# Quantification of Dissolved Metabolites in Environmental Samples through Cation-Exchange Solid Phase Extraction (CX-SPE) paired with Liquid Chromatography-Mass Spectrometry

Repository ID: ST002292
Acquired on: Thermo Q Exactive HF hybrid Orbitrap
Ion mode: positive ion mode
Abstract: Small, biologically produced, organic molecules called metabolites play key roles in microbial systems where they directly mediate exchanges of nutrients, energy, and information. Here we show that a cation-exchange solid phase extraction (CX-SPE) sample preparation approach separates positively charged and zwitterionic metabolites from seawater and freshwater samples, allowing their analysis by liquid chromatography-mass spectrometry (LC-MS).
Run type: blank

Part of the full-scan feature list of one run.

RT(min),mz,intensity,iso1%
0.09,62.024,2.5e5,-
0.09,72.045,2.5e5,-
0.09,83.086,2.5e5,-
0.09,159.011,2.3e5,-
0.09,69.045,2.2e5,-
0.09,140.082,2.1e5,-
0.09,186.022,2.1e5,-
0.09,230.085,2.1e5,-
0.09,113.060,2.0e5,-
0.09,208.042,2.0e5,-
0.09,226.053,1.9e5,-
0.09,153.077,1.8e5,-
0.09,257.247,1.8e5,-
0.09,213.276,1.6e5,-
0.09,69.071,1.5e5,-
0.11,68.050,2.0e6,-
0.11,149.082,9.9e5,-
0.11,125.082,7.0e5,-
0.11,112.063,5.3e5,-
0.11,100.040,3.6e5,-
0.11,111.067,1.5e5,-
0.13,74.097,3.7e7,5
0.13,88.076,3.9e6,-
0.13,72.081,2.9e6,-
0.13,99.092,2.5e6,-
0.13,97.076,1.6e6,-
0.13,60.045,1.2e6,7
0.13,102.092,1.0e6,5
0.13,100.113,9.9e5,-
0.13,85.077,9.8e5,-
0.13,114.092,5.8e5,-
0.13,70.066,5.5e5,-
0.13,86.061,4.6e5,-
0.13,98.097,3.1e5,-
0.13,116.107,2.9e5,-
0.13,102.055,1.5e5,-
0.14,338.342,9.5e5,24
0.14,428.276,8.0e5,23
0.14,101.071,6.1e5,-
0.14,177.055,4.4e5,9
0.14,61.040,4.2e5,-
0.14,73.040,3.4e5,-
0.14,269.035,3.3e5,-
0.14,223.097,2.9e5,14
0.14,119.069,1.7e5,-
0.14,396.395,1.6e5,-
0.14,339.264,1.5e5,-
0.16,296.046,2.6e6,4
0.16,270.148,1.7e6,9
0.16,149.023,1.3e6,8
0.16,382.130,6.4e5,10
0.16,257.153,4.5e5,-
0.16,194.085,3.5e5,-
0.16,341.104,3.5e5,-
0.16,256.133,1.8e5,-
0.16,285.181,1.5e5,16
0.21,309.041,4.1e6,4
0.21,93.022,1.6e6,3
0.21,354.099,9.5e5,5
0.21,104.071,3.3e5,-
0.21,214.099,2.2e5,-
0.23,441.271,2.3e5,-
0.29,62.982,1.6e5,-
0.35,128.954,2.7e5,-
0.37,87.056,3.9e5,-
0.42,92.037,2.7e6,-
0.43,101.071,3.2e5,-
0.43,91.030,2.9e5,-
0.48,340.083,2.0e5,-
0.53,75.056,3.3e5,-
0.56,60.045,3.1e5,-
0.58,274.274,1.8e5,-
0.65,367.094,9.6e6,-
0.65,104.071,3.2e5,-
0.65,130.159,2.5e5,-
0.65,272.970,2.0e5,-
0.72,60.045,3.2e5,-
0.81,101.071,2.6e5,-
0.83,91.030,2.9e5,-
0.88,368.099,5.6e5,4
1.13,411.989,1.8e5,-
1.21,445.165,4.6e5,18
1.21,93.022,2.8e5,-
1.32,429.016,1.8e5,-
1.38,336.196,6.9e5,24
1.38,91.030,2.9e5,-
1.44,328.100,1.8e6,20
1.44,386.153,2.1e5,25
1.46,473.265,3.4e5,33
1.47,283.133,4.7e5,20
1.47,265.122,4.0e5,19
1.47,328.191,3.2e5,21
1.47,341.186,1.6e5,27
1.49,280.133,1.1e6,20
1.49,237.128,3.0e5,16
1.50,227.103,1.8e5,15
1.52,255.159,2.6e5,-
1.52,300.217,1.7e5,-
1.54,237.091,5.0e5,15
1.54,255.102,3.3e5,16
1.57,300.069,6.4e6,17
1.57,358.122,4.7e5,20
1.61,163.075,2.8e5,11
1.61,269.154,1.9e5,-
1.63,183.078,2.3e6,7
1.63,98.985,1.1e6,-
1.63,155.047,3.1e5,-
1.63,140.011,2.8e5,-
1.63,228.196,2.0e5,-
1.63,239.128,1.9e5,-
1.63,101.060,1.8e5,-
1.64,199.181,1.5e6,13
1.66,158.154,1.7e5,-
1.67,207.159,4.7e5,11
1.67,228.069,2.2e5,-
1.67,113.060,2.1e5,-
1.67,224.186,1.9e5,-
1.69,251.185,4.8e5,12
1.69,217.107,3.3e5,12
1.70,163.133,1.9e7,9
1.70,180.159,3.3e6,8
1.70,89.060,1.2e6,4
1.70,144.138,4.5e5,8
1.70,185.115,3.2e5,-
1.70,149.060,2.9e5,-
1.70,101.096,2.5e5,-
1.70,83.086,2.0e5,-
1.72,107.071,2.8e6,5
1.72,130.086,4.3e5,-
1.72,142.123,4.1e5,-
1.72,230.175,1.6e5,-
1.73,208.191,3.0e5,-
1.73,222.149,1.8e5,-
1.75,226.180,8.5e5,13
1.75,244.191,5.6e5,13
1.75,229.202,4.4e5,13
1.75,302.244,2.4e5,-
1.75,130.123,1.7e5,-
1.75,289.248,1.6e5,-
1.77,171.149,7.4e6,9
1.78,73.065,9.2e5,-
1.78,198.185,4.5e5,12
1.78,230.085,3.6e5,14
1.80,196.170,9.3e6,14
1.80,149.117,8.4e5,9
1.80,194.154,8.0e5,14
1.80,254.223,6.9e5,17
1.81,179.064,3.9e5,-
1.81,187.075,2.4e5,-
1.81,93.041,1.8e5,-
1.81,176.107,1.7e5,-
1.84,184.170,2.6e7,11
1.84,193.144,5.4e5,11
1.84,208.133,2.9e5,14
1.84,238.201,2.2e5,-
1.84,432.281,2.2e5,22
1.84,242.223,2.2e5,-
1.86,215.052,1.7e5,18
1.86,210.170,1.6e5,-
1.87,135.102,1.1e6,5
1.87,388.254,4.9e5,19
1.87,286.157,3.1e5,-
1.87,139.075,3.0e5,10
1.87,302.196,2.5e5,14
1.87,195.124,1.9e5,-
1.89,354.099,3.5e5,-
1.89,165.112,3.1e5,-
1.89,212.164,2.5e5,-
1.89,182.154,1.9e5,-
1.90,173.060,1.4e6,11
1.90,344.228,7.9e5,18
1.90,230.175,1.5e5,-
1.93,187.144,5.3e5,10
1.93,152.107,2.4e5,-
1.95,166.086,1.2e6,10
1.95,124.112,1.6e5,-
1.97,300.202,7.3e5,15
1.97,283.175,4.5e5,10
1.98,244.985,3.2e5,-
1.98,428.276,2.8e5,-
1.98,126.091,2.1e5,-
1.98,286.012,1.8e5,-
2.00,317.128,1.3e6,11
2.03,296.046,6.7e5,5
2.03,194.118,3.4e5,-
2.03,184.133,2.8e5,11
2.03,298.154,2.3e5,16
2.03,179.128,2.2e5,-
2.03,167.107,1.7e5,-
2.04,239.149,1.7e6,11
2.04,256.175,5.9e5,10
2.06,80.050,1.6e5,-
2.07,100.076,2.0e6,5
2.09,140.107,2.0e5,-
2.10,117.102,6.3e5,7
2.10,172.133,4.6e5,11
2.10,198.149,2.0e5,-
2.12,112.076,1.8e5,-
2.14,114.092,6.8e6,6
2.14,138.091,4.3e5,8
2.14,303.112,2.9e5,15
2.14,194.064,1.8e5,-
2.14,230.970,1.5e5,-
2.15,195.123,2.9e6,9
2.15,214.050,3.9e5,-
2.15,212.149,3.7e5,-
2.15,240.181,2.0e5,-
2.15,188.071,1.5e5,-
2.17,116.071,1.5e5,-
2.20,200.071,2.2e5,-
2.20,182.154,2.1e5,11
2.20,200.165,1.9e5,-
2.21,160.076,1.9e5,-
2.21,358.207,1.6e5,-
2.23,158.118,7.5e5,11
2.23,227.175,2.4e5,-
2.23,146.060,2.4e5,-
2.23,239.139,2.4e5,-
2.23,161.071,1.9e5,-
2.24,166.086,2.3e6,10
2.24,140.034,2.2e6,7
2.24,122.024,9.1e5,-
2.24,124.076,4.3e5,-
2.24,180.102,4.1e5,11
2.24,211.144,3.9e5,-
2.24,156.102,2.8e5,-
2.24,98.061,1.8e5,-
2.24,170.060,1.7e5,-
2.24,171.055,1.6e5,-
2.26,151.097,2.4e6,6
2.26,152.071,2.0e6,8
2.26,174.055,1.7e6,12
2.26,168.123,7.9e5,-
2.26,110.060,4.8e5,-
2.26,74.061,4.7e5,-
2.26,190.061,4.1e5,-
2.26,196.154,4.0e5,-
2.26,186.113,3.5e5,-
2.26,228.123,3.1e5,-
2.26,421.093,2.8e5,28
2.26,89.060,2.6e5,-
2.26,189.066,2.6e5,-
2.26,174.113,2.6e5,-
2.26,130.086,2.4e5,-
2.26,197.129,2.3e5,-
2.26,199.108,2.2e5,-
2.26,213.066,2.1e5,-
2.26,123.056,1.9e5,-
2.26,214.061,1.7e5,-
2.26,142.086,1.7e5,-
2.26,132.102,1.7e5,-
2.26,168.102,1.6e5,-
2.26,263.111,1.5e5,-
2.26,172.097,1.5e5,-
2.28,124.087,2.9e6,5
2.28,125.082,9.7e5,5
2.28,144.102,8.8e5,7
2.28,138.055,6.0e5,-
2.28,174.066,2.8e5,-
2.28,88.040,2.1e5,-
2.28,187.050,2.1e5,-
2.28,253.128,2.0e5,-
2.28,135.097,1.9e5,-
2.28,187.108,1.6e5,-
2.29,170.118,5.2e5,-
2.29,190.050,3.7e5,8
2.29,188.128,3.5e5,-
2.29,246.181,2.2e5,-
2.29,142.123,1.7e5,-
2.31,95.061,3.1e6,6
2.31,171.113,2.1e6,-
2.31,110.072,3.0e5,-
2.37,119.061,3.0e5,-
2.37,225.207,1.9e5,14
2.43,445.165,7.7e5,-
2.43,91.030,2.6e5,-
2.43,128.954,1.6e5,-
2.49,87.056,2.5e5,-
2.58,368.099,6.7e5,-
2.59,309.041,2.3e6,-
2.59,172.076,6.6e5,-
2.61,130.159,2.5e5,-
2.62,72.081,3.0e5,-
2.65,81.045,1.8e5,-
2.67,91.030,3.0e5,-
2.68,146.060,3.9e5,10
2.68,382.130,2.1e5,-
2.79,85.077,4.7e5,-
2.81,60.045,2.7e5,-
2.81,72.081,2.6e5,-
2.87,144.982,2.2e6,4
2.87,411.989,9.6e5,7
2.87,429.016,8.3e5,8
2.87,162.009,5.3e5,4
2.87,233.915,4.3e5,7
2.87,353.936,4.1e5,-
2.87,456.027,4.1e5,7
2.87,250.941,3.5e5,-
2.87,252.940,3.1e5,-
2.87,370.963,2.2e5,-
2.87,397.974,2.1e5,-
2.87,355.934,1.8e5,-
2.89,173.071,2.8e5,10
2.90,147.055,5.6e5,9
2.93,96.045,1.1e6,6
2.93,97.040,3.9e5,7
3.01,69.045,6.1e5,4
3.01,91.030,3.0e5,-
3.04,72.081,2.6e5,-
3.04,441.271,1.8e5,-
3.11,120.056,1.3e6,-
3.11,130.086,5.0e5,-
3.11,121.040,2.5e5,-
3.18,124.040,6.2e5,-
3.34,87.056,2.3e5,-
3.37,139.050,2.3e5,8
3.50,72.081,2.6e5,-
3.53,120.056,3.8e6,7
3.56,147.055,1.8e5,11
3.58,87.056,2.3e5,-
3.59,171.084,2.7e6,7
3.59,153.074,1.6e6,8
3.64,170.100,1.5e5,-
3.72,172.091,1.6e5,-
3.82,81.045,2.0e5,-
3.87,102.055,1.7e5,-
3.90,150.113,1.5e6,6
3.90,111.092,3.5e5,-
3.92,98.061,3.9e5,7
3.93,116.071,7.3e6,6
3.93,100.076,2.1e5,-
3.93,97.040,1.9e5,-
4.14,110.060,5.3e5,7
4.26,88.076,3.2e5,-
4.28,367.094,1.2e7,-
4.33,115.087,4.0e5,6
4.56,81.045,2.0e5,-
4.58,136.051,1.7e5,-
4.58,444.380,1.7e5,-
4.59,72.081,3.0e5,-
4.59,100.076,2.4e5,-
4.59,102.092,2.3e5,7
4.69,112.062,1.9e5,-
4.75,139.050,2.8e5,-
4.76,99.056,2.6e5,-
4.83,100.076,2.0e5,-
4.94,91.030,3.0e5,-
4.97,268.014,1.5e5,-
5.00,117.114,6.3e5,-
5.03,319.055,3.7e5,-
5.03,276.196,2.2e5,-
5.03,265.004,2.1e5,-
5.03,400.244,2.0e5,-
5.03,530.143,1.7e5,-
5.04,180.109,4.9e5,-
5.04,107.967,4.0e5,-
5.07,257.152,1.8e5,-
5.09,250.988,2.4e6,-
5.09,383.218,3.3e5,-
5.09,404.032,1.5e5,-
5.11,96.045,4.4e7,6
5.11,136.062,1.7e5,-
5.12,404.078,2.8e5,12
5.12,189.066,2.2e5,13
5.12,97.042,1.7e5,-
5.14,88.076,2.2e5,-
5.30,174.137,2.2e5,10
5.30,128.131,1.5e5,-
5.39,100.076,2.2e5,-
5.41,91.030,2.6e5,-
5.42,163.050,3.8e5,10
5.42,85.077,3.5e5,-
5.47,93.022,1.8e5,-
5.61,91.030,2.9e5,-
5.78,136.051,4.6e5,-
5.89,91.030,2.8e5,-
6.07,100.076,2.3e5,-
6.08,91.030,2.7e5,-
6.21,130.159,2.3e5,-
6.38,61.040,5.4e5,-
6.44,139.050,6.8e5,6
6.52,136.051,8.7e5,7
6.52,118.087,2.0e5,-
6.60,102.092,1.7e5,-
6.68,423.183,5.4e5,17
6.68,188.092,4.5e5,9
6.70,245.981,1.9e5,-
6.70,412.390,1.7e5,30
6.70,93.041,1.5e5,-
6.70,457.069,1.5e5,-
6.71,60.058,2.7e5,-
6.71,102.092,1.8e5,-
6.71,213.094,1.5e5,-
6.74,87.092,5.9e5,-
6.77,110.072,2.1e5,-
6.77,96.064,1.7e5,-
6.91,109.076,2.5e5,-
6.96,60.045,3.3e5,-
7.02,130.159,2.4e5,-
7.10,225.207,1.6e5,-
